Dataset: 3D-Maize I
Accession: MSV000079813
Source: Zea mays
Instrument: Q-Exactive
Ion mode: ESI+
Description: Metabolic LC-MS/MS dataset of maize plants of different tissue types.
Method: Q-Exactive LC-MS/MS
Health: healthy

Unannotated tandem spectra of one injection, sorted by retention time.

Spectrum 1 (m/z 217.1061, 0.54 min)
M/Z	height
79.055	0.114
83.051	0.164
86.061	0.226
87.046	0.563
111.046	0.231
113.965	0.148
129.056	0.126
131.976	0.110
150.986	0.316
155.071	0.492
157.028	0.171
158.081	1.000
172.097	0.245
172.944	0.077
173.084	0.248
190.956	0.158
194.943	0.209
217.105	0.990

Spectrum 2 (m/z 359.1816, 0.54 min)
M/Z	height
79.056	0.037
85.030	0.053
127.040	0.033
136.041	0.028
145.051	0.030
149.116	0.029
152.072	0.077
164.037	0.129
182.047	0.035
227.056	0.030
239.977	0.024
239.999	0.132
275.111	0.197
317.087	0.047
317.121	1.000

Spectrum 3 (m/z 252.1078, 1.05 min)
M/Z	height
86.061	0.020
87.046	0.475
89.061	0.028
90.978	0.021
101.061	0.088
103.077	0.020
105.072	0.086
155.072	0.023
159.067	0.037
161.083	0.025
172.100	1.000
186.115	0.110
189.079	0.064
194.082	0.023
228.916	0.030
236.133	0.194
243.993	0.019
252.111	0.027

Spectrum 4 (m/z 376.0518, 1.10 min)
M/Z	height
81.071	0.050
85.030	0.042
152.072	0.053
194.977	0.497
206.979	0.069
224.991	0.181
250.019	1.000
251.025	0.198
274.024	0.202
291.079	0.041
292.030	0.320
328.030	0.639
329.036	0.161
333.101	0.048
336.104	0.301
358.047	0.054
370.088	0.179
376.051	0.961

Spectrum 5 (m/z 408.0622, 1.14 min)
M/Z	height
80.063	0.110
183.984	0.042
197.965	0.126
215.975	0.219
234.992	0.082
265.008	0.361
266.011	0.048
283.014	0.658
284.019	0.189
291.019	0.065
292.998	0.678
294.007	0.135
295.017	0.103
307.018	0.102
368.048	0.175
381.057	0.048
385.046	1.000
386.052	0.461

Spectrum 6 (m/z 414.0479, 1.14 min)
M/Z	height
180.230	0.043
198.970	0.050
216.982	0.089
234.994	0.299
284.025	0.094
308.028	0.065
320.026	0.096
326.036	0.078
368.042	0.631
369.051	0.080
385.061	0.084
386.053	1.000
387.062	0.237
388.058	0.096
391.694	0.049
403.944	0.049

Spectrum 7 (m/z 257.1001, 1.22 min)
M/Z	height
85.102	0.084
87.045	0.073
93.071	0.068
107.001	0.047
155.069	0.061
158.835	0.056
163.095	0.067
220.171	0.064
234.960	0.075
257.099	1.000

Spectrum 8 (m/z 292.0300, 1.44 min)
M/Z	height
122.073	0.052
131.967	0.580
131.998	0.026
133.964	0.197
180.048	0.054
181.054	0.427
182.059	0.029
186.058	0.110
199.067	0.054
210.060	0.107
211.065	1.000
212.070	0.050
214.050	0.200

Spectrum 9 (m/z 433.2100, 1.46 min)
M/Z	height
83.051	0.088
89.061	0.012
101.061	0.014
111.044	0.113
127.077	0.056
129.056	0.021
155.070	1.000
156.076	0.111
173.083	0.189
174.086	0.020
191.109	0.065
217.107	0.169
218.115	0.016
219.105	0.026
261.136	0.014
389.182	0.088
406.264	0.014
433.207	0.290

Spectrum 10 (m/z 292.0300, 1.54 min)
M/Z	height
87.046	0.011
122.073	0.052
131.967	0.484
132.972	0.017
133.964	0.156
180.049	0.115
181.054	0.374
182.060	0.010
199.068	0.060
210.060	0.103
211.065	1.000
212.069	0.072
213.064	0.043
246.036	0.016

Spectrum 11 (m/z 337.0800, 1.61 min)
M/Z	height
88.076	0.117
131.969	0.179
133.965	0.030
147.044	0.224
180.047	0.062
181.054	0.157
210.057	0.234
211.065	1.000
212.069	0.082
213.062	0.018
246.036	0.016
292.032	0.141
293.034	0.016
294.030	0.051

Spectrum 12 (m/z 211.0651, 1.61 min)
M/Z	height
83.023	0.034
88.077	0.044
97.030	0.036
105.071	0.035
110.061	0.044
119.087	0.037
123.081	0.034
130.086	1.000
131.091	0.038
138.055	0.169
149.097	0.038
152.072	0.045
166.050	0.224
178.052	0.036
181.054	0.299
194.045	0.189
199.068	0.054
211.068	0.116

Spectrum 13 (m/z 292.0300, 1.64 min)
M/Z	height
122.072	0.061
131.967	0.543
132.972	0.015
133.964	0.148
144.082	0.017
151.022	0.012
152.030	0.034
174.975	0.029
176.971	0.012
180.047	0.098
181.054	0.426
182.059	0.013
199.068	0.052
210.057	0.138
211.065	1.000
212.068	0.090
213.064	0.040
264.014	0.026

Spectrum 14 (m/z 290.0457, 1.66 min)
M/Z	height
87.045	0.026
111.118	0.026
122.073	0.069
131.967	0.745
152.029	0.019
174.975	0.044
180.047	0.105
181.054	0.406
186.115	0.014
199.068	0.056
210.057	0.135
211.065	1.000
212.002	0.025
246.035	0.021
262.014	0.950
263.017	0.153
264.014	0.042
290.046	0.391

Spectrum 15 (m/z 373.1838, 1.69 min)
M/Z	height
147.045	0.019
148.050	0.022
150.057	0.027
166.052	0.048
177.056	0.028
178.050	0.506
193.121	0.041
194.048	0.068
195.136	0.168
196.063	0.073
196.141	0.020
201.037	0.213
202.043	0.018
203.053	0.151
313.120	0.014
322.753	0.015
357.112	0.079
373.183	1.000

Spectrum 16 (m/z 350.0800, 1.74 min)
M/Z	height
153.129	0.054
157.087	0.037
185.043	0.052
188.033	0.037
201.009	0.035
263.862	0.041
307.914	0.037
350.085	1.000

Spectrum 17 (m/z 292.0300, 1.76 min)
M/Z	height
81.071	0.013
122.073	0.076
131.969	0.519
132.972	0.019
133.966	0.189
143.096	0.046
151.022	0.014
152.030	0.029
180.050	0.091
181.057	0.381
182.059	0.014
193.142	0.032
199.068	0.051
210.061	0.162
211.037	0.035
211.069	1.000
212.069	0.087
213.062	0.015

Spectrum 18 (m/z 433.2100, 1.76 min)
M/Z	height
83.051	0.079
85.030	0.032
111.044	0.163
129.056	0.030
149.098	0.058
155.070	1.000
156.074	0.112
173.081	0.209
177.094	0.086
179.071	0.036
191.109	0.089
193.089	0.097
209.157	0.161
217.111	0.138
219.101	0.140
237.112	0.230
389.190	0.060
433.207	0.401

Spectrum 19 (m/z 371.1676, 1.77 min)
M/Z	height
85.066	0.020
89.061	0.120
119.050	0.078
133.088	0.107
147.044	0.909
148.049	0.085
149.097	0.021
159.103	0.046
163.040	0.042
177.115	0.085
191.146	0.033
193.107	0.035
193.123	0.143
201.037	0.149
203.056	0.109
211.076	0.021
327.207	0.095
371.167	1.000

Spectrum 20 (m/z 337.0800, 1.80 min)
M/Z	height
102.092	0.011
122.073	0.011
131.969	0.174
133.966	0.055
147.045	0.014
180.046	0.064
181.054	0.166
210.057	0.222
211.037	0.030
211.065	1.000
212.068	0.087
213.064	0.045
246.036	0.029
292.026	0.187
294.023	0.052

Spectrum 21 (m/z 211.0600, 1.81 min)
M/Z	height
81.071	0.127
95.051	0.114
95.087	0.104
98.977	0.183
110.060	0.209
116.986	0.208
119.087	0.145
130.086	1.000
134.998	0.148
138.055	0.325
147.119	0.127
158.998	0.108
165.093	0.066
166.052	0.469
177.009	0.093
181.054	0.355
194.045	0.431
199.066	0.102

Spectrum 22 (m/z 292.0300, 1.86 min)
M/Z	height
99.002	0.013
122.072	0.069
131.967	0.486
132.972	0.029
133.966	0.158
152.030	0.029
174.975	0.024
180.047	0.112
181.054	0.378
182.060	0.023
193.141	0.031
199.068	0.046
210.057	0.131
211.037	0.031
211.065	1.000
212.068	0.100
213.065	0.028
246.037	0.031

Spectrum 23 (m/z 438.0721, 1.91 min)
M/Z	height
98.977	0.041
116.987	0.036
121.048	0.025
158.998	0.028
177.008	0.021
203.053	0.201
219.020	0.020
252.879	0.021
268.052	0.069
315.192	0.024
352.077	0.116
370.038	0.043
370.081	1.000
371.084	0.215
388.099	0.080
412.094	0.036
421.147	0.636
422.152	0.042

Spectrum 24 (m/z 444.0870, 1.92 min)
M/Z	height
104.993	0.037
139.984	0.024
196.038	0.286
197.040	0.033
271.760	0.031
318.095	1.000
319.099	0.184
322.073	0.037
358.094	0.165
442.459	0.033

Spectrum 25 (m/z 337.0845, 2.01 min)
M/Z	height
122.073	0.030
131.967	0.179
133.964	0.048
136.078	0.023
147.046	0.037
180.049	0.070
180.068	0.035
181.054	0.139
198.079	0.025
210.057	0.219
211.037	0.028
211.065	1.000
212.068	0.088
213.065	0.035
246.038	0.033
292.027	0.155
293.035	0.023
294.023	0.054

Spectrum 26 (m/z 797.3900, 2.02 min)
M/Z	height
409.183	0.264
410.107	0.056
410.187	0.112
411.123	0.041
411.148	0.039
411.199	1.000
412.202	0.160
413.210	0.012

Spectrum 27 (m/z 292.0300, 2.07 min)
M/Z	height
87.044	0.020
122.071	0.067
131.967	0.540
132.971	0.027
133.964	0.166
151.020	0.018
152.028	0.029
174.973	0.024
176.969	0.013
180.046	0.101
181.054	0.405
182.058	0.028
186.112	0.029
199.065	0.055
210.057	0.128
211.065	1.000
212.068	0.093
213.060	0.029

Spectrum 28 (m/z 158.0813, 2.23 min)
M/Z	height
78.999	0.065
86.062	0.266
87.046	0.098
88.970	0.074
90.949	0.148
97.009	0.379
106.994	0.350
107.952	0.072
113.966	0.235
124.048	0.091
125.004	1.000
125.963	0.156
128.953	0.559
131.976	0.138
135.947	0.271
146.964	0.419
153.958	0.240
158.084	0.832

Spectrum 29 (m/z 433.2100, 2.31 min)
M/Z	height
83.051	0.075
87.045	0.079
101.061	0.032
111.046	0.140
129.056	0.030
155.070	1.000
156.074	0.107
166.053	0.087
173.081	0.221
174.971	0.023
191.146	0.030
196.063	0.046
209.157	0.026
217.111	0.176
218.114	0.023
345.160	0.023
389.188	0.067
433.207	0.411

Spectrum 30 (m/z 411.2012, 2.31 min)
M/Z	height
85.030	0.013
87.046	0.009
128.047	0.008
185.044	0.018
208.045	0.010
246.909	0.009
379.090	0.024
380.097	0.009
393.196	0.009
411.202	1.000

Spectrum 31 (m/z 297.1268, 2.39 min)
M/Z	height
88.970	0.012
105.001	0.016
130.980	0.058
148.990	0.100
159.011	0.497
160.014	0.038
161.006	0.016
177.022	1.000
178.025	0.083
179.016	0.032
234.058	0.013
252.069	0.243
253.073	0.040
254.064	0.010

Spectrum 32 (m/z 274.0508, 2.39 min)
M/Z	height
123.117	0.013
174.969	0.010
197.045	0.010
246.020	1.000
247.023	0.153
248.015	0.040
274.051	0.459

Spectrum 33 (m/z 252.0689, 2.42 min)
M/Z	height
88.970	0.044
105.001	0.039
130.980	0.157
148.990	0.242
149.994	0.011
159.011	0.645
160.014	0.054
161.006	0.022
172.097	0.012
177.022	1.000
178.025	0.085
179.016	0.037
252.069	0.019

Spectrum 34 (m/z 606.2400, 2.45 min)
M/Z	height
78.940	0.013
90.978	0.012
126.895	0.013
140.879	0.013
159.932	0.014
161.123	0.011
201.040	0.175
203.055	0.065
246.020	0.145
274.056	0.125
275.057	0.025
355.173	1.000
356.176	0.254

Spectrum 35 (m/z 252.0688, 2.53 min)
M/Z	height
86.990	0.013
88.970	0.049
105.001	0.047
130.980	0.210
131.983	0.011
148.990	0.229
149.994	0.013
159.011	1.000
160.014	0.085
161.006	0.033
177.022	0.955
178.025	0.078
179.016	0.029
190.032	0.011
252.068	0.023

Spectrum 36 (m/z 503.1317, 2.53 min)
M/Z	height
105.002	0.017
130.982	0.054
148.990	0.115
159.011	0.456
160.016	0.028
172.099	0.020
177.022	1.000
178.025	0.081
179.020	0.021
246.024	0.030
252.069	0.164
253.072	0.037
254.104	0.016
274.051	0.054

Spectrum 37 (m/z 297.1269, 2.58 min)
M/Z	height
88.970	0.012
105.001	0.020
130.980	0.067
135.080	0.011
148.990	0.097
159.011	0.600
160.014	0.053
161.006	0.024
177.022	1.000
178.025	0.085
179.016	0.035
234.058	0.016
252.069	0.243
253.072	0.043
254.064	0.011

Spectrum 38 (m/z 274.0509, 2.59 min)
M/Z	height
197.045	0.013
246.020	1.000
247.023	0.145
248.014	0.041
264.030	0.013
274.051	0.540

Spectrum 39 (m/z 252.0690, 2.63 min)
M/Z	height
87.045	0.083
88.970	0.028
101.061	0.018
105.001	0.029
130.980	0.087
148.990	0.209
149.995	0.011
159.011	0.362
160.017	0.032
161.009	0.012
172.097	0.155
177.022	1.000
178.025	0.080
179.020	0.031
186.113	0.027
252.073	0.017

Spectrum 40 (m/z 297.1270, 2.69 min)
M/Z	height
83.051	0.020
85.030	0.020
107.086	0.048
111.046	0.024
123.117	0.034
129.055	0.049
130.980	0.066
135.081	0.097
147.067	0.025
148.990	0.101
159.011	0.505
160.014	0.033
177.022	1.000
178.025	0.097
179.020	0.028
202.111	0.030
252.069	0.233
253.072	0.033

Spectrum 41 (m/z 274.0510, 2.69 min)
M/Z	height
79.055	0.017
81.071	0.015
87.045	0.038
93.071	0.020
95.087	0.019
107.087	0.015
109.103	0.014
123.082	0.020
123.118	0.018
133.103	0.012
174.970	0.015
197.047	0.014
202.109	0.012
245.996	0.055
246.020	1.000
247.023	0.140
248.020	0.049
274.051	0.468

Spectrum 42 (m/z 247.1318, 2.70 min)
M/Z	height
85.030	0.083
87.045	0.560
88.049	0.067
98.977	0.103
101.061	0.416
102.064	0.035
130.088	0.074
158.083	0.036
158.997	0.157
172.097	0.293
177.008	0.155
178.053	0.036
186.115	0.197
187.117	0.057
193.159	0.141
209.055	0.034
215.094	0.228
247.130	1.000

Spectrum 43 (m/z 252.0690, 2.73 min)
M/Z	height
87.045	0.122
88.971	0.027
101.061	0.037
105.002	0.029
109.103	0.040
130.980	0.089
135.118	0.027
148.114	0.146
148.990	0.207
159.011	0.398
160.016	0.025
172.097	0.283
177.000	0.031
177.022	1.000
178.025	0.085
179.020	0.030
186.113	0.048
206.121	0.073

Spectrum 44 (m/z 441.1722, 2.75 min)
M/Z	height
99.940	0.029
123.118	0.037
154.936	0.026
188.234	0.027
202.111	0.044
203.055	0.041
245.068	0.117
287.042	0.156
289.053	0.977
290.061	0.126
314.074	0.027
355.175	0.100
395.201	0.135
396.201	0.052
397.184	0.320
398.192	0.058
423.166	0.075
441.172	1.000

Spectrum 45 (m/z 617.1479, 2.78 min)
M/Z	height
226.078	0.023
265.285	0.025
308.030	0.024
321.042	0.083
333.042	0.092
349.038	0.097
350.044	0.023
351.053	0.048
381.057	0.176
435.067	0.178
436.077	0.028
453.079	0.477
454.091	0.119
471.093	0.075
472.101	0.028
497.113	0.038
599.134	0.179
617.148	1.000

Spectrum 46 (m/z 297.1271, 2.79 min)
M/Z	height
81.071	0.038
123.119	0.052
130.981	0.041
133.066	0.016
135.082	0.016
143.095	0.016
146.096	0.063
148.992	0.079
159.011	0.487
160.016	0.043
160.114	0.018
161.008	0.016
177.022	1.000
178.025	0.086
179.019	0.019
202.109	0.025
252.069	0.260
253.076	0.048

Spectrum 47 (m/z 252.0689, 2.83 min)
M/Z	height
81.071	0.036
87.045	0.258
88.970	0.024
101.061	0.058
123.118	0.019
130.980	0.104
148.990	0.165
159.011	0.356
160.016	0.037
167.109	0.017
172.097	0.532
177.022	1.000
178.025	0.071
179.019	0.018
186.116	0.096
194.081	0.032
229.096	0.018
235.137	0.037

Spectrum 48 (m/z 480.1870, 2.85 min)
M/Z	height
85.030	0.021
94.986	0.010
99.046	0.012
127.040	0.020
272.092	0.191
273.100	0.021
289.056	0.018
300.092	0.079
317.068	0.029
318.071	0.025
318.137	0.047
480.184	1.000

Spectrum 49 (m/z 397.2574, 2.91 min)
M/Z	height
163.863	0.009
337.207	0.017
367.251	0.044
397.256	1.000

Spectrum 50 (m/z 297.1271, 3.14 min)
M/Z	height
81.071	0.072
107.087	0.028
123.118	0.065
130.981	0.031
133.065	0.199
146.098	0.090
148.992	0.093
159.011	0.505
160.016	0.035
176.109	0.037
177.022	1.000
178.028	0.066
202.110	0.037
208.136	0.032
232.931	0.066
236.130	0.061
250.942	0.031
252.068	0.247

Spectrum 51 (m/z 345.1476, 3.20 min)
M/Z	height
77.007	0.095
81.071	0.090
84.082	0.036
85.030	0.027
94.067	0.138
95.087	0.070
107.087	0.038
123.119	0.136
143.096	0.044
146.061	0.044
174.056	0.047
192.066	1.000
193.072	0.112
193.143	0.028
202.110	0.114
268.064	0.349
269.069	0.038
299.059	0.026

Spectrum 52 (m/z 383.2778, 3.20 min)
M/Z	height
81.071	0.041
84.082	0.014
117.092	0.022
123.043	0.011
123.118	0.045
149.098	0.010
155.068	0.012
172.853	0.013
202.111	0.063
365.233	0.011
365.271	0.036
383.277	1.000

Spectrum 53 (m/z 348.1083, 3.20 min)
M/Z	height
81.071	0.039
87.045	0.014
123.117	0.063
143.096	0.017
202.110	0.036
241.076	0.014
242.086	0.053
269.071	0.019
270.078	0.031
286.074	0.036
287.083	0.051
302.102	1.000
303.105	0.189
304.112	0.015
330.097	0.181
331.107	0.055

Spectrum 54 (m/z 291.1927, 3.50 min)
M/Z	height
81.071	0.149
87.046	0.647
93.071	0.053
95.087	0.091
99.045	0.040
101.061	0.342
109.066	0.049
109.103	0.039
121.103	0.049
123.119	0.127
135.082	0.040
149.134	0.042
167.109	0.125
172.097	1.000
173.102	0.109
186.113	0.718
187.118	0.042
202.111	0.108

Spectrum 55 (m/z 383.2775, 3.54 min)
M/Z	height
81.071	0.013
84.082	0.006
109.103	0.006
123.118	0.013
132.064	0.005
145.051	0.006
202.111	0.026
279.039	0.005
383.277	1.000

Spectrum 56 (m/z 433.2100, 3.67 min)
M/Z	height
81.071	0.016
83.051	0.068
83.087	0.015
101.061	0.020
111.046	0.145
113.061	0.015
123.118	0.054
127.077	0.056
129.056	0.021
155.070	1.000
156.076	0.113
173.081	0.196
174.087	0.016
202.110	0.057
217.107	0.165
345.208	0.019
389.182	0.080
433.207	0.340

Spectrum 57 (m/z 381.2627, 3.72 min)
M/Z	height
81.071	0.028
111.118	0.014
123.118	0.056
143.096	0.019
153.909	0.014
202.110	0.060
293.994	0.017
351.255	0.020
381.261	1.000

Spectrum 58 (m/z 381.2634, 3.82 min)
M/Z	height
81.071	0.050
95.087	0.033
123.118	0.062
124.075	0.032
143.096	0.042
202.110	0.121
381.261	1.000

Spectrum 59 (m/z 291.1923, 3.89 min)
M/Z	height
81.071	0.120
83.087	0.044
87.045	0.662
93.071	0.052
101.061	0.394
105.072	0.038
107.087	0.065
109.066	0.056
113.061	0.401
123.118	0.109
130.087	0.046
133.102	0.047
163.113	0.057
172.097	1.000
173.103	0.157
186.112	0.736
187.118	0.115
202.109	0.079

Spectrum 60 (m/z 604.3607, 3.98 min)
M/Z	height
93.896	0.026
107.961	0.023
160.114	0.091
192.138	0.308
220.133	0.622
221.140	0.116
248.128	0.402
280.154	1.000
281.157	0.189
449.395	0.028
499.385	0.028
595.385	0.026
